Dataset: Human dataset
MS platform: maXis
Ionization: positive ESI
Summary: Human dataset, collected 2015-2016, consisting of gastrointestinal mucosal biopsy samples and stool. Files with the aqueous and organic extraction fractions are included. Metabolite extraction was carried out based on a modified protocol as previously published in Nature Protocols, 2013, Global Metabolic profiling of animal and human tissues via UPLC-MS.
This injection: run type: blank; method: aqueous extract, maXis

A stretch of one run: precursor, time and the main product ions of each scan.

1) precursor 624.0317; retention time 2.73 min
• 622.0289 — 1.00
• 540.0042 — 0.13
• 477.9879 — 0.05
• 558.0168 — 0.05
• 393.9701 — 0.03

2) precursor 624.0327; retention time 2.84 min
• 622.0292 — 1.00
• 540.0048 — 0.14
• 477.9874 — 0.06
• 558.0155 — 0.04
• 455.9876 — 0.04
• 393.9707 — 0.04
• 475.9940 — 0.03

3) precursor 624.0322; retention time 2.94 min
• 622.0298 — 1.00
• 540.0064 — 0.15
• 477.9888 — 0.06
• 558.0157 — 0.05
• 475.9910 — 0.04
• 393.9698 — 0.03
• 415.9719 — 0.03

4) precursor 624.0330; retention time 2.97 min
• 622.0291 — 1.00
• 540.0049 — 0.15
• 477.9895 — 0.06
• 393.9711 — 0.04
• 475.9925 — 0.04
• 558.0164 — 0.04
• 413.9762 — 0.03
• 455.9867 — 0.03

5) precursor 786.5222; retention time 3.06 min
• 129.1021 — 1.00
• 159.0928 — 0.44
• 130.0625 — 0.38
• 113.0780 — 0.30
• 170.0551 — 0.28
• 235.1070 — 0.26
• 243.1091 — 0.26
• 316.1334 — 0.25
• 168.0372 — 0.24
• 221.1187 — 0.22

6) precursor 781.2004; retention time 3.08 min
• 120.0794 — 1.00
• 129.1008 — 0.95
• 159.0884 — 0.70
• 215.1354 — 0.50
• 136.0736 — 0.49
• 272.1281 — 0.42
• 231.1053 — 0.38
• 170.0626 — 0.36
• 130.1062 — 0.34
• 142.0661 — 0.32

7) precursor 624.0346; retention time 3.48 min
• 622.0288 — 1.00
• 540.0061 — 0.15
• 477.9894 — 0.05
• 558.0167 — 0.05
• 475.9921 — 0.04
• 393.9708 — 0.03
• 455.9872 — 0.03

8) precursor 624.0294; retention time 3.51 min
• 622.0287 — 1.00
• 540.0051 — 0.12
• 477.9890 — 0.06
• 558.0151 — 0.06
• 393.9700 — 0.04
• 475.9912 — 0.04
• 455.9857 — 0.04
• 624.0312 — 0.03

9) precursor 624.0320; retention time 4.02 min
• 622.0295 — 1.00
• 540.0054 — 0.13
• 477.9873 — 0.07
• 558.0145 — 0.06
• 455.9863 — 0.04
• 624.0305 — 0.04
• 475.9911 — 0.04

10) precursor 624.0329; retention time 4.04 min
• 622.0290 — 1.00
• 540.0050 — 0.17
• 477.9881 — 0.08
• 558.0161 — 0.06
• 475.9932 — 0.06
• 393.9694 — 0.04
• 413.9783 — 0.03
• 455.9859 — 0.03
• 624.0370 — 0.03

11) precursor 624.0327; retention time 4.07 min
• 622.0291 — 1.00
• 540.0045 — 0.15
• 477.9898 — 0.06
• 558.0120 — 0.05
• 475.9931 — 0.04
• 393.9704 — 0.04
• 455.9835 — 0.04
• 624.0295 — 0.03
• 413.9738 — 0.03

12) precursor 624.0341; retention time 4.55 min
• 622.0298 — 1.00
• 540.0072 — 0.17
• 477.9884 — 0.07
• 558.0164 — 0.06
• 475.9929 — 0.05
• 393.9702 — 0.04
• 455.9866 — 0.03
• 624.0336 — 0.03
• 541.0065 — 0.03

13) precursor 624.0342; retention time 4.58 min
• 622.0298 — 1.00
• 540.0052 — 0.17
• 477.9886 — 0.08
• 558.0162 — 0.05
• 455.9875 — 0.04
• 393.9698 — 0.04
• 475.9919 — 0.04
• 331.9525 — 0.03
• 413.9770 — 0.03

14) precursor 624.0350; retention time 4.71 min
• 622.0290 — 1.00
• 540.0064 — 0.18
• 477.9888 — 0.07
• 475.9934 — 0.05
• 558.0154 — 0.05
• 393.9697 — 0.04
• 455.9868 — 0.04
• 415.9720 — 0.03

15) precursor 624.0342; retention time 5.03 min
• 622.0296 — 1.00
• 540.0059 — 0.15
• 477.9881 — 0.07
• 558.0175 — 0.05
• 393.9703 — 0.04
• 455.9873 — 0.04
• 624.0338 — 0.04
• 413.9777 — 0.03
• 331.9539 — 0.03
• 475.9919 — 0.03

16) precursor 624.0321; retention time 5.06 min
• 622.0292 — 1.00
• 540.0061 — 0.16
• 477.9894 — 0.06
• 558.0153 — 0.05
• 393.9704 — 0.04
• 415.9705 — 0.03
• 475.9923 — 0.03

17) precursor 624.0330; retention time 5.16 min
• 622.0294 — 1.00
• 540.0061 — 0.18
• 477.9885 — 0.06
• 558.0160 — 0.06
• 393.9709 — 0.05
• 455.9865 — 0.04
• 475.9903 — 0.04
• 624.0308 — 0.04
• 541.0054 — 0.03

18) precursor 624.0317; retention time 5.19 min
• 622.0282 — 1.00
• 540.0052 — 0.16
• 477.9905 — 0.08
• 558.0175 — 0.06
• 455.9864 — 0.04
• 393.9704 — 0.04
• 624.0305 — 0.04
• 413.9785 — 0.03
• 475.9930 — 0.03

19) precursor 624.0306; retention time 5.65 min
• 622.0292 — 1.00
• 540.0059 — 0.18
• 477.9871 — 0.07
• 558.0161 — 0.05
• 624.0359 — 0.03

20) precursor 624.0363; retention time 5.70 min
• 622.0297 — 1.00
• 540.0062 — 0.19
• 558.0155 — 0.05
• 393.9689 — 0.04
• 477.9900 — 0.04
• 455.9861 — 0.04
• 475.9910 — 0.04
• 413.9774 — 0.03
• 624.0313 — 0.03

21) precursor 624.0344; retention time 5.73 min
• 622.0296 — 1.00
• 540.0064 — 0.14
• 477.9897 — 0.06
• 558.0155 — 0.06
• 475.9926 — 0.03
• 413.9765 — 0.03
• 393.9700 — 0.03
• 455.9866 — 0.03
• 624.0350 — 0.03

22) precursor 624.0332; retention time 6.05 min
• 622.0290 — 1.00
• 540.0054 — 0.18
• 477.9868 — 0.08
• 475.9893 — 0.06
• 558.0168 — 0.05
• 393.9702 — 0.04
• 455.9835 — 0.03

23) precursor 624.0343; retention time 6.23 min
• 622.0295 — 1.00
• 540.0045 — 0.14
• 477.9883 — 0.07
• 393.9707 — 0.04
• 475.9935 — 0.04
• 558.0176 — 0.04
• 455.9893 — 0.04
• 624.0314 — 0.03

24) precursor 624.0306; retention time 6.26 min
• 622.0295 — 1.00
• 540.0062 — 0.17
• 558.0159 — 0.07
• 477.9881 — 0.06
• 393.9701 — 0.05
• 475.9938 — 0.05
• 413.9754 — 0.04
• 455.9853 — 0.03

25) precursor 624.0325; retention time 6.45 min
• 622.0289 — 1.00
• 540.0061 — 0.18
• 558.0154 — 0.07
• 477.9908 — 0.06
• 393.9699 — 0.05
• 455.9861 — 0.04
• 475.9933 — 0.04
• 331.9547 — 0.03
• 415.9717 — 0.03

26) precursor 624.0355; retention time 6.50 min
• 622.0292 — 1.00
• 540.0060 — 0.14
• 477.9888 — 0.07
• 558.0175 — 0.06
• 475.9935 — 0.04
• 393.9716 — 0.04
• 413.9753 — 0.04
• 455.9865 — 0.03

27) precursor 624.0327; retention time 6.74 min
• 622.0286 — 1.00
• 540.0046 — 0.17
• 477.9883 — 0.06
• 558.0112 — 0.05
• 475.9905 — 0.04
• 393.9690 — 0.04
• 455.9865 — 0.04
• 624.0311 — 0.04
• 413.9752 — 0.03

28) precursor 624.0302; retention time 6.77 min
• 622.0287 — 1.00
• 540.0038 — 0.14
• 558.0143 — 0.07
• 477.9904 — 0.05
• 393.9681 — 0.05
• 475.9928 — 0.04
• 455.9878 — 0.04
• 413.9745 — 0.03
• 415.9728 — 0.03

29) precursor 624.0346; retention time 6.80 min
• 622.0289 — 1.00
• 540.0050 — 0.15
• 477.9901 — 0.05
• 393.9691 — 0.05
• 558.0154 — 0.04

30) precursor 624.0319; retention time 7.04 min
• 622.0286 — 1.00
• 540.0063 — 0.15
• 477.9870 — 0.07
• 558.0155 — 0.07
• 393.9701 — 0.05
• 475.9941 — 0.04
• 455.9858 — 0.04
• 415.9704 — 0.03

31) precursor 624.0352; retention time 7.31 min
• 622.0290 — 1.00
• 540.0067 — 0.13
• 558.0165 — 0.07
• 477.9859 — 0.06
• 393.9700 — 0.04
• 475.9936 — 0.04
• 331.9525 — 0.03
• 624.0345 — 0.03

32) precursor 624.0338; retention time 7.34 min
• 622.0291 — 1.00
• 540.0046 — 0.13
• 477.9894 — 0.08
• 558.0175 — 0.05
• 624.0359 — 0.04
• 475.9926 — 0.04
• 393.9686 — 0.03

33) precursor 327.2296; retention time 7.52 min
• 327.2288 — 1.00
• 115.9615 — 0.10
• 129.9838 — 0.09
• 147.8335 — 0.09
• 137.9830 — 0.08
• 220.9008 — 0.08
• 208.9507 — 0.07
• 199.1189 — 0.07
• 278.1299 — 0.07
• 185.1898 — 0.07

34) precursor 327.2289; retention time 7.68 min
• 327.2309 — 1.00
• 235.8926 — 0.23
• 188.9798 — 0.18
• 243.9020 — 0.14
• 215.8889 — 0.13
• 212.8825 — 0.12
• 325.2185 — 0.12
• 194.8686 — 0.12
• 192.8772 — 0.12
• 265.1833 — 0.11

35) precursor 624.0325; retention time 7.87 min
• 622.0291 — 1.00
• 540.0051 — 0.14
• 477.9880 — 0.05
• 558.0173 — 0.04
• 393.9709 — 0.03
• 475.9904 — 0.03
• 415.9715 — 0.03

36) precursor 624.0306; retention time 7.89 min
• 622.0292 — 1.00
• 540.0046 — 0.17
• 477.9871 — 0.07
• 393.9711 — 0.05
• 558.0156 — 0.05
• 475.9928 — 0.04
• 455.9889 — 0.04
• 331.9533 — 0.04
• 624.0339 — 0.03
• 413.9755 — 0.03

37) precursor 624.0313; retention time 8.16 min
• 622.0295 — 1.00
• 540.0052 — 0.17
• 477.9876 — 0.08
• 558.0156 — 0.06
• 393.9706 — 0.04
• 475.9932 — 0.04
• 455.9848 — 0.04
• 413.9760 — 0.04

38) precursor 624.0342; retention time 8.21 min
• 622.0289 — 1.00
• 540.0036 — 0.16
• 477.9896 — 0.07
• 558.0148 — 0.06
• 393.9688 — 0.04
• 455.9855 — 0.04
• 475.9925 — 0.04
• 331.9529 — 0.03
• 415.9716 — 0.03
• 541.0046 — 0.03

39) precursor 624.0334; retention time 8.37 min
• 622.0299 — 1.00
• 540.0047 — 0.13
• 477.9870 — 0.06
• 558.0176 — 0.06
• 475.9921 — 0.05
• 393.9711 — 0.04
• 455.9872 — 0.04
• 624.0355 — 0.03

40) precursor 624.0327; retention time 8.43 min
• 622.0291 — 1.00
• 540.0050 — 0.13
• 477.9903 — 0.07
• 558.0165 — 0.05
• 393.9716 — 0.04
• 475.9933 — 0.04
• 455.9865 — 0.03

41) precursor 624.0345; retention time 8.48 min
• 622.0290 — 1.00
• 540.0048 — 0.16
• 477.9861 — 0.07
• 558.0141 — 0.05
• 393.9684 — 0.05
• 624.0359 — 0.04
• 455.9873 — 0.04
• 475.9905 — 0.03
• 331.9529 — 0.03
• 415.9728 — 0.03

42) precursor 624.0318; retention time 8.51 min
• 622.0295 — 1.00
• 540.0038 — 0.15
• 477.9890 — 0.07
• 558.0181 — 0.06
• 475.9959 — 0.05
• 393.9685 — 0.04
• 331.9535 — 0.03

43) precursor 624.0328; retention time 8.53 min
• 622.0284 — 1.00
• 540.0049 — 0.16
• 477.9868 — 0.06
• 558.0157 — 0.06
• 393.9693 — 0.06
• 475.9932 — 0.05
• 455.9873 — 0.04
• 413.9737 — 0.03

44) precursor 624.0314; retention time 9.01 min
• 622.0294 — 1.00
• 540.0062 — 0.16
• 477.9890 — 0.07
• 558.0168 — 0.05
• 393.9684 — 0.05
• 455.9869 — 0.04
• 624.0309 — 0.03

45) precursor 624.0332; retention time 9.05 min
• 622.0287 — 1.00
• 540.0057 — 0.17
• 477.9883 — 0.06
• 558.0171 — 0.05
• 475.9941 — 0.04
• 455.9899 — 0.04
• 541.0022 — 0.04
• 393.9694 — 0.03

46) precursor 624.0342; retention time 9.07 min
• 622.0291 — 1.00
• 540.0066 — 0.12
• 393.9686 — 0.06
• 477.9883 — 0.05
• 558.0184 — 0.05
• 475.9926 — 0.04
• 624.0326 — 0.04
• 455.9846 — 0.04
• 541.0088 — 0.03

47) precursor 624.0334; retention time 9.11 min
• 622.0298 — 1.00
• 540.0054 — 0.15
• 477.9881 — 0.07
• 558.0162 — 0.06
• 475.9932 — 0.04
• 393.9724 — 0.04
• 624.0284 — 0.04
• 415.9726 — 0.04
• 541.0090 — 0.03
• 455.9856 — 0.03

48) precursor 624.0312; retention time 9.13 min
• 622.0267 — 1.00
• 540.0043 — 0.14
• 477.9895 — 0.05
• 558.0134 — 0.04
• 475.9922 — 0.04
• 455.9854 — 0.04
• 393.9667 — 0.04

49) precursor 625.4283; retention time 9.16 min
• 622.0238 — 1.00
• 623.0253 — 0.36
• 539.9989 — 0.14
• 558.0102 — 0.08
• 310.1555 — 0.07
• 455.9837 — 0.05
• 477.9876 — 0.05
• 393.9643 — 0.05
• 475.9875 — 0.05
• 413.9747 — 0.04

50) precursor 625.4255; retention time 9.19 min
• 622.0198 — 1.00
• 623.0237 — 0.38
• 539.9997 — 0.10
• 558.0079 — 0.08
• 393.9631 — 0.06
• 455.9727 — 0.05
• 541.0024 — 0.05
• 310.1513 — 0.04
• 475.9891 — 0.04

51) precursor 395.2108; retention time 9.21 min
• 174.9864 — 1.00
• 158.9904 — 0.80
• 170.9913 — 0.68
• 185.0063 — 0.67
• 173.0057 — 0.56
• 184.9818 — 0.51
• 189.0001 — 0.48
• 198.9954 — 0.47
• 142.9979 — 0.47
• 156.9774 — 0.41

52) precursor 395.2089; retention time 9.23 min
• 174.9863 — 1.00
• 158.9909 — 0.91
• 173.0063 — 0.75
• 188.9994 — 0.73
• 170.9904 — 0.70
• 190.9963 — 0.64
• 185.0068 — 0.61
• 331.1680 — 0.56
• 313.1595 — 0.50
• 198.9941 — 0.43

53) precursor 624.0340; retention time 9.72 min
• 622.0303 — 1.00
• 540.0048 — 0.17
• 477.9907 — 0.06
• 558.0153 — 0.04
• 393.9713 — 0.04
• 475.9922 — 0.04
• 413.9763 — 0.03

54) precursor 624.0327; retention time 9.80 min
• 622.0298 — 1.00
• 540.0059 — 0.12
• 558.0166 — 0.05
• 477.9912 — 0.05
• 455.9864 — 0.04
• 413.9778 — 0.03
• 393.9702 — 0.03

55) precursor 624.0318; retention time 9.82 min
• 622.0299 — 1.00
• 540.0060 — 0.12
• 477.9911 — 0.07
• 393.9696 — 0.04
• 558.0175 — 0.04
• 455.9888 — 0.04
• 624.0379 — 0.04
• 475.9910 — 0.03

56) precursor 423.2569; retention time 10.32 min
• 189.0103 — 1.00
• 174.9922 — 0.95
• 158.9989 — 0.93
• 173.0119 — 0.91
• 170.9990 — 0.65
• 184.9881 — 0.58
• 185.0148 — 0.52
• 156.9820 — 0.52
• 145.0164 — 0.51
• 181.0548 — 0.50

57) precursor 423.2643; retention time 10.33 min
• 189.0126 — 1.00
• 158.9993 — 0.98
• 173.0137 — 0.91
• 171.0003 — 0.75
• 341.2106 — 0.60
• 174.9939 — 0.57
• 359.2192 — 0.57
• 185.0156 — 0.55
• 187.0294 — 0.54
• 199.0077 — 0.52

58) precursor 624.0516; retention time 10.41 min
• 622.0472 — 1.00
• 540.0223 — 0.16
• 478.0044 — 0.07
• 558.0319 — 0.06
• 624.0516 — 0.05
• 393.9828 — 0.04
• 415.9872 — 0.03
• 331.9616 — 0.03
• 455.9976 — 0.03

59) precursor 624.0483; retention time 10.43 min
• 622.0427 — 1.00
• 540.0164 — 0.17
• 478.0002 — 0.08
• 393.9763 — 0.06
• 558.0286 — 0.06
• 476.0019 — 0.05
• 455.9959 — 0.04

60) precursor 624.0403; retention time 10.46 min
• 622.0381 — 1.00
• 540.0115 — 0.13
• 558.0280 — 0.07
• 393.9752 — 0.05
• 477.9987 — 0.05
• 475.9998 — 0.05
• 455.9914 — 0.04
• 415.9771 — 0.03

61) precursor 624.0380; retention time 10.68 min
• 622.0343 — 1.00
• 540.0103 — 0.16
• 558.0202 — 0.06
• 477.9917 — 0.05
• 455.9895 — 0.04
• 475.9976 — 0.04
• 413.9796 — 0.03
• 393.9726 — 0.03
• 624.0382 — 0.03

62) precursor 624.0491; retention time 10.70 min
• 622.0444 — 1.00
• 540.0195 — 0.14
• 478.0015 — 0.06
• 558.0309 — 0.06
• 476.0065 — 0.04
• 455.9963 — 0.04
• 393.9790 — 0.04
• 413.9885 — 0.04
• 541.0269 — 0.03

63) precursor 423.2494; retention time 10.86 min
• 158.9966 — 1.00
• 170.9942 — 0.44
• 359.2072 — 0.36
• 130.9991 — 0.35
• 377.2240 — 0.33
• 198.9992 — 0.31
• 184.9870 — 0.30
• 189.0089 — 0.29
• 187.0011 — 0.28
• 181.0504 — 0.24

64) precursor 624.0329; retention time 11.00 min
• 622.0300 — 1.00
• 540.0078 — 0.13
• 477.9909 — 0.07
• 558.0148 — 0.05
• 393.9727 — 0.04
• 415.9722 — 0.03
• 475.9954 — 0.03
• 413.9756 — 0.03
• 455.9907 — 0.03

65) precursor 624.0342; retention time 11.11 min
• 622.0295 — 1.00
• 540.0063 — 0.11
• 477.9883 — 0.06
• 558.0148 — 0.05
• 475.9948 — 0.04
• 624.0311 — 0.04
• 413.9730 — 0.03
• 455.9838 — 0.03
• 393.9685 — 0.03
• 541.0070 — 0.03

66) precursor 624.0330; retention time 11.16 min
• 622.0280 — 1.00
• 540.0049 — 0.16
• 477.9887 — 0.07
• 455.9856 — 0.05
• 558.0162 — 0.05
• 475.9919 — 0.05
• 541.0067 — 0.03
• 413.9770 — 0.03
• 331.9498 — 0.03
• 624.0311 — 0.03

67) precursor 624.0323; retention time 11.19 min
• 622.0296 — 1.00
• 540.0078 — 0.15
• 477.9881 — 0.07
• 558.0187 — 0.07
• 455.9891 — 0.04
• 624.0287 — 0.04
• 475.9916 — 0.04
• 393.9680 — 0.03
• 289.9412 — 0.03

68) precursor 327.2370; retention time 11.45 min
• 327.2384 — 1.00
• 115.9676 — 0.24
• 210.8928 — 0.23
• 165.1150 — 0.19
• 125.0962 — 0.18
• 261.8963 — 0.18
• 243.8802 — 0.16
• 215.9005 — 0.16
• 116.1126 — 0.14
• 246.8985 — 0.14

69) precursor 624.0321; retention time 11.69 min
• 622.0286 — 1.00
• 540.0037 — 0.15
• 477.9865 — 0.08
• 475.9926 — 0.07
• 558.0138 — 0.05
• 331.9550 — 0.04
• 393.9691 — 0.04
• 455.9862 — 0.04
• 541.0093 — 0.04
• 415.9692 — 0.03

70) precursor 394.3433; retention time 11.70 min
• 394.3470 — 1.00
• 174.9874 — 0.24
• 149.0223 — 0.21
• 115.9638 — 0.17
• 142.9966 — 0.17
• 322.2526 — 0.17
• 170.9951 — 0.16
• 331.1758 — 0.15
• 213.0446 — 0.14
• 149.0441 — 0.13

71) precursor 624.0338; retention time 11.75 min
• 622.0295 — 1.00
• 540.0062 — 0.14
• 558.0193 — 0.07
• 477.9881 — 0.06
• 475.9914 — 0.05
• 624.0280 — 0.04
• 393.9720 — 0.04
• 455.9878 — 0.03

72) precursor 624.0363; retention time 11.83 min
• 622.0305 — 1.00
• 540.0065 — 0.12
• 477.9913 — 0.06
• 558.0173 — 0.05
• 413.9744 — 0.04
• 455.9883 — 0.04

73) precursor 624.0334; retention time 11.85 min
• 622.0305 — 1.00
• 540.0054 — 0.13
• 477.9889 — 0.05
• 558.0136 — 0.04
• 475.9937 — 0.04
• 393.9710 — 0.03
• 455.9872 — 0.03
• 415.9730 — 0.03

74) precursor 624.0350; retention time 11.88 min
• 622.0300 — 1.00
• 540.0052 — 0.17
• 477.9879 — 0.06
• 455.9866 — 0.06
• 558.0175 — 0.05
• 393.9681 — 0.05
• 475.9964 — 0.05
• 624.0303 — 0.04

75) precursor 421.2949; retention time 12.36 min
• 421.2948 — 1.00
• 149.0191 — 0.25
• 365.2327 — 0.22
• 188.9991 — 0.13
• 309.1739 — 0.12
• 170.9925 — 0.10
• 156.9724 — 0.10
• 144.9875 — 0.10
• 117.0664 — 0.09
• 305.7849 — 0.09

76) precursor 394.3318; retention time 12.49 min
• 394.3318 — 1.00
• 134.0914 — 0.18
• 322.2411 — 0.15
• 323.2458 — 0.07
• 135.0947 — 0.03
• 251.1564 — 0.02
• 133.0839 — 0.01
• 324.2518 — 0.01
• 149.0160 — 0.01
• 336.2560 — 0.01

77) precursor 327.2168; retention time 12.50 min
• 327.2171 — 1.00
• 261.8851 — 0.18
• 245.0208 — 0.16
• 325.2003 — 0.15
• 210.8787 — 0.14
• 202.8478 — 0.14
• 238.8715 — 0.14
• 228.8782 — 0.13
• 220.8624 — 0.12
• 243.8669 — 0.12

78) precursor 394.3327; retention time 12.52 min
• 394.3321 — 1.00
• 134.0921 — 0.16
• 322.2404 — 0.12
• 323.2458 — 0.07
• 135.0950 — 0.03
• 174.9865 — 0.01
• 324.2473 — 0.01
• 303.2204 — 0.01
• 197.0861 — 0.01
• 313.9447 — 0.01

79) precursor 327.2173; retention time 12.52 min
• 327.2185 — 1.00
• 217.8759 — 0.20
• 236.8791 — 0.16
• 215.8833 — 0.16
• 115.9643 — 0.14
• 126.9627 — 0.14
• 251.9867 — 0.14
• 243.8720 — 0.13
• 220.8677 — 0.13
• 235.8864 — 0.12

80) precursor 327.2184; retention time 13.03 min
• 327.2159 — 1.00
• 325.2029 — 0.25
• 233.8912 — 0.23
• 217.8799 — 0.14
• 192.8640 — 0.13
• 256.8794 — 0.11
• 263.8788 — 0.11
• 228.8797 — 0.11
• 194.8535 — 0.10
• 215.8829 — 0.10

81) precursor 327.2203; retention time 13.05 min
• 327.2184 — 1.00
• 215.8845 — 0.17
• 233.9007 — 0.14
• 217.8887 — 0.13
• 220.8640 — 0.13
• 243.8739 — 0.12
• 325.2124 — 0.12
• 199.8925 — 0.11
• 109.1023 — 0.10
• 230.8617 — 0.09

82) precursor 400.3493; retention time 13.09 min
• 400.3520 — 1.00
• 115.9587 — 0.12
• 200.1580 — 0.11
• 243.9265 — 0.10
• 128.9507 — 0.10
• 181.9554 — 0.10
• 285.1780 — 0.10
• 208.9535 — 0.09
• 202.1144 — 0.09
• 143.9779 — 0.08

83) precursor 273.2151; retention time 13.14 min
• 273.2161 — 1.00
• 145.0945 — 0.28
• 258.1888 — 0.26
• 203.1476 — 0.17
• 159.1165 — 0.17
• 202.1695 — 0.16
• 223.1466 — 0.16
• 111.0785 — 0.15
• 148.0818 — 0.14
• 159.0756 — 0.13

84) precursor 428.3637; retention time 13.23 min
• 428.3616 — 1.00
• 263.9709 — 0.12
• 165.0159 — 0.10
• 115.9523 — 0.09
• 288.9229 — 0.09
• 117.9557 — 0.09
• 184.1548 — 0.09
• 344.9294 — 0.09
• 133.9926 — 0.09
• 124.1065 — 0.09

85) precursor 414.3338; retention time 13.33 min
• 414.3383 — 1.00
• 172.1034 — 0.15
• 119.0817 — 0.09
• 395.2476 — 0.08
• 163.0684 — 0.08
• 259.0962 — 0.08
• 197.0780 — 0.07
• 232.9908 — 0.07
• 202.0818 — 0.07
• 299.1315 — 0.07

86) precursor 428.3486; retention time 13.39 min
• 428.3533 — 1.00
• 319.2693 — 0.15
• 426.3329 — 0.12
• 425.3178 — 0.12
• 294.8683 — 0.11
• 74.8999 — 0.10
• 188.9825 — 0.10
• 269.0814 — 0.10
• 141.9900 — 0.09
• 340.2006 — 0.09

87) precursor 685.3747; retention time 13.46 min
• 685.3743 — 1.00
• 190.8864 — 0.26
• 351.2280 — 0.15
• 671.4087 — 0.12
• 683.3713 — 0.12
• 497.2270 — 0.10
• 541.9951 — 0.10
• 181.9259 — 0.09
• 151.0374 — 0.09
• 307.0921 — 0.09

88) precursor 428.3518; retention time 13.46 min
• 428.3518 — 1.00
• 426.3303 — 0.12
• 357.1796 — 0.10
• 215.1201 — 0.10
• 329.7923 — 0.09
• 426.7971 — 0.08
• 176.9762 — 0.08
• 254.1207 — 0.08
• 385.1363 — 0.08
• 147.9849 — 0.08

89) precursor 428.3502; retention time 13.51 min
• 428.3499 — 1.00
• 413.3241 — 0.09
• 231.1334 — 0.08
• 426.3290 — 0.08
• 262.9272 — 0.06
• 183.0584 — 0.06
• 217.0594 — 0.06
• 230.1447 — 0.06
• 170.9824 — 0.05
• 203.0012 — 0.05

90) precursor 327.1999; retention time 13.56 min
• 327.2006 — 1.00
• 230.8491 — 0.25
• 217.8660 — 0.23
• 261.8707 — 0.22
• 210.8639 — 0.22
• 215.8702 — 0.20
• 234.8736 — 0.18
• 233.8788 — 0.18
• 237.8643 — 0.17
• 157.0809 — 0.17

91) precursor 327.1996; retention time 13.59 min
• 327.1996 — 1.00
• 215.8701 — 0.27
• 220.8504 — 0.25
• 230.8506 — 0.24
• 233.8801 — 0.19
• 222.8448 — 0.15
• 263.8744 — 0.15
• 243.8621 — 0.15
• 325.1844 — 0.14
• 217.8670 — 0.13

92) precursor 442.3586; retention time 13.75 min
• 442.3613 — 1.00
• 353.1468 — 0.27
• 199.0495 — 0.20
• 275.0916 — 0.16
• 345.1289 — 0.13
• 395.1807 — 0.13
• 301.2114 — 0.13
• 125.1174 — 0.13
• 157.9674 — 0.11
• 273.0824 — 0.11

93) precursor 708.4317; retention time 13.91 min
• 551.2678 — 1.00
• 663.3842 — 0.85
• 607.3202 — 0.65
• 608.3300 — 0.64
• 495.2100 — 0.60
• 496.2152 — 0.31
• 552.2736 — 0.24
• 495.2833 — 0.16
• 665.3824 — 0.15
• 383.1064 — 0.15

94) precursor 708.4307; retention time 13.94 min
• 551.2644 — 1.00
• 495.2068 — 0.54
• 607.3215 — 0.46
• 663.3821 — 0.45
• 552.2682 — 0.26
• 664.3846 — 0.22
• 496.2175 — 0.21
• 608.3221 — 0.20
• 665.3713 — 0.17
• 439.1539 — 0.13

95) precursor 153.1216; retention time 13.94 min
• 153.1211 — 1.00
• 138.0987 — 0.16
• 97.0662 — 0.09
• 125.0919 — 0.08
• 111.0784 — 0.08
• 91.0431 — 0.07
• 123.0791 — 0.06
• 109.0635 — 0.06
• 126.9549 — 0.05

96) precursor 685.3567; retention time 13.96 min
• 685.3589 — 1.00
• 128.0505 — 0.10
• 680.0477 — 0.10
• 130.1395 — 0.10
• 515.2329 — 0.10
• 107.9582 — 0.10
• 551.2536 — 0.10
• 355.0822 — 0.09
• 487.2540 — 0.09
• 212.0304 — 0.09

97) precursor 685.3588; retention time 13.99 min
• 685.3557 — 1.00
• 552.2520 — 0.13
• 517.7709 — 0.12
• 361.0959 — 0.11
• 184.0321 — 0.10
• 610.3638 — 0.09
• 683.3642 — 0.09
• 497.2150 — 0.08
• 383.1052 — 0.08
• 606.4074 — 0.08

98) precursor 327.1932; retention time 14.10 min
• 327.1894 — 1.00
• 115.9505 — 0.21
• 217.8636 — 0.17
• 244.9995 — 0.17
• 233.8707 — 0.17
• 243.8595 — 0.16
• 117.9476 — 0.15
• 235.8711 — 0.14
• 234.8698 — 0.13
• 243.1458 — 0.13

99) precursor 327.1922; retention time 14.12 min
• 327.1916 — 1.00
• 238.8529 — 0.21
• 325.1718 — 0.14
• 243.8551 — 0.14
• 220.8422 — 0.13
• 230.8415 — 0.12
• 245.8482 — 0.12
• 196.8505 — 0.12
• 217.8596 — 0.12
• 263.8615 — 0.11

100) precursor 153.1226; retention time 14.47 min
• 153.1236 — 1.00
• 96.0703 — 0.12
• 126.9538 — 0.08
• 111.0831 — 0.07
• 112.0868 — 0.07
• 125.0529 — 0.07
• 125.0868 — 0.07
• 98.0763 — 0.06
• 52.0522 — 0.06
• 126.0730 — 0.05
